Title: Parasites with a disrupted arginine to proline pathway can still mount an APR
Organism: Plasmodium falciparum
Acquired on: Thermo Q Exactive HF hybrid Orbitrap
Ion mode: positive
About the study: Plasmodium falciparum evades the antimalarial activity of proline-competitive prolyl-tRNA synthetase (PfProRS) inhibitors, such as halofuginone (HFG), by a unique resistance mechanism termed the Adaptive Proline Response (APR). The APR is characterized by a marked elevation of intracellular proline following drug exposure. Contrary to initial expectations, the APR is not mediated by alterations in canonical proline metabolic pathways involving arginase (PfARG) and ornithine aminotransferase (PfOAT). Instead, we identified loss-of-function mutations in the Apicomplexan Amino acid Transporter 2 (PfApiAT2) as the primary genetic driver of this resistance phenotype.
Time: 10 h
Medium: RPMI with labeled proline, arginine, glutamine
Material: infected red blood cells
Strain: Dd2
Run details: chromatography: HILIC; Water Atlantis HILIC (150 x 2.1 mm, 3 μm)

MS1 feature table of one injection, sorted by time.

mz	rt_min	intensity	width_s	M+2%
163.133	9.74	9.2e5	22	-
90.104	9.74	5.7e5	5	-
74.096	9.74	1.9e6	2	-
124.087	9.74	6.6e5	3	-
100.075	9.75	3.2e6	7	-
130.086	9.75	2.2e6	3	-
144.982	9.75	6.9e5	4	-
172.133	9.75	6.2e5	3	-
118.086	9.76	1.9e6	2	-
74.096	9.76	1.9e6	2	-
122.071	9.76	4.4e5	1	-
89.107	9.77	2.2e6	1	-
266.114	9.77	4.1e5	1	-
158.027	9.77	2.2e6	2	-
118.065	9.77	6.6e5	2	-
144.982	9.77	6.7e5	1	-
144.048	9.77	4.1e5	1	-
122.071	9.78	2.1e6	1	-
118.086	9.78	1.7e6	4	-
187.225	9.78	1.3e6	6	-
141.000	9.78	7.4e5	2	-
130.159	9.79	7.1e5	2	-
102.128	9.79	5.2e5	8	-
142.026	9.79	4.0e5	1	-
172.133	9.79	6.5e5	1	-
158.027	9.80	2.5e6	2	-
118.071	9.80	4.2e5	3	-
197.173	9.80	3.8e5	2	-
177.119	9.80	9.4e5	3	-
90.104	9.80	3.9e5	1	-
74.096	9.81	1.9e6	1	-
124.087	9.81	7.4e5	2	-
216.085	9.82	1.4e6	32	-
141.000	9.82	8.1e5	2	-
118.065	9.82	6.2e5	1	-
158.027	9.82	2.4e6	3	-
90.104	9.82	3.7e5	3	-
234.181	9.83	1.5e6	6	-
203.150	9.83	1.3e6	6	-
135.097	9.83	4.6e5	7	-
144.048	9.83	2.1e6	4	-
197.173	9.83	4.2e5	1	-
100.075	9.84	3.1e6	1	-
144.982	9.84	7.5e5	4	-
124.087	9.84	7.0e5	2	-
266.108	9.84	3.5e5	6	8
100.075	9.84	2.9e6	1	-
118.086	9.84	1.5e6	1	-
142.026	9.84	3.6e5	6	-
118.065	9.85	6.8e5	7	-
74.096	9.85	1.9e6	5	-
84.960	9.85	1.1e6	5	-
172.133	9.86	6.8e5	6	-
141.000	9.87	8.1e5	2	-
177.119	9.87	5.6e5	4	-
102.128	9.87	5.3e5	4	-
147.113	9.88	2.1e6	4	-
118.086	9.88	1.5e6	2	-
144.048	9.88	1.4e6	2	-
167.013	9.88	1.2e6	3	-
144.982	9.88	7.2e5	3	-
130.159	9.88	7.1e5	2	-
125.986	9.88	2.6e6	2	-
89.107	9.88	1.4e6	2	-
174.160	9.88	2.3e6	6	-
197.173	9.88	4.7e5	2	-
189.171	9.88	4.1e5	2	-
167.013	9.89	7.0e5	2	-
72.081	9.90	3.1e6	2	-
125.986	9.90	2.6e6	4	-
122.071	9.90	1.6e6	1	-
118.086	9.90	1.6e6	5	-
163.133	9.90	9.3e5	3	-
130.159	9.90	7.1e5	2	-
144.048	9.90	6.2e5	3	-
189.171	9.90	4.1e5	2	-
84.960	9.91	1.0e6	4	-
163.133	9.91	8.0e5	1	-
205.150	9.91	3.8e5	2	-
122.071	9.92	1.0e6	1	-
124.087	9.92	6.5e5	3	-
72.081	9.92	3.0e6	1	-
74.096	9.92	2.0e6	3	-
89.107	9.92	1.1e6	4	-
172.133	9.92	6.5e5	3	-
158.027	9.93	2.4e6	5	-
204.153	9.93	7.5e5	2	4
205.150	9.93	4.7e5	2	-
118.065	9.94	6.8e5	4	-
122.071	9.94	6.9e5	2	-
100.075	9.95	3.1e6	3	-
72.081	9.95	2.6e6	1	-
102.128	9.96	4.8e5	2	-
130.159	9.96	6.9e5	4	-
124.087	9.96	6.0e5	1	-
72.081	9.97	2.2e6	3	-
144.982	9.97	6.1e5	2	-
189.179	9.97	4.0e5	3	-
84.960	9.98	1.0e6	7	-
141.000	9.98	8.1e5	3	-
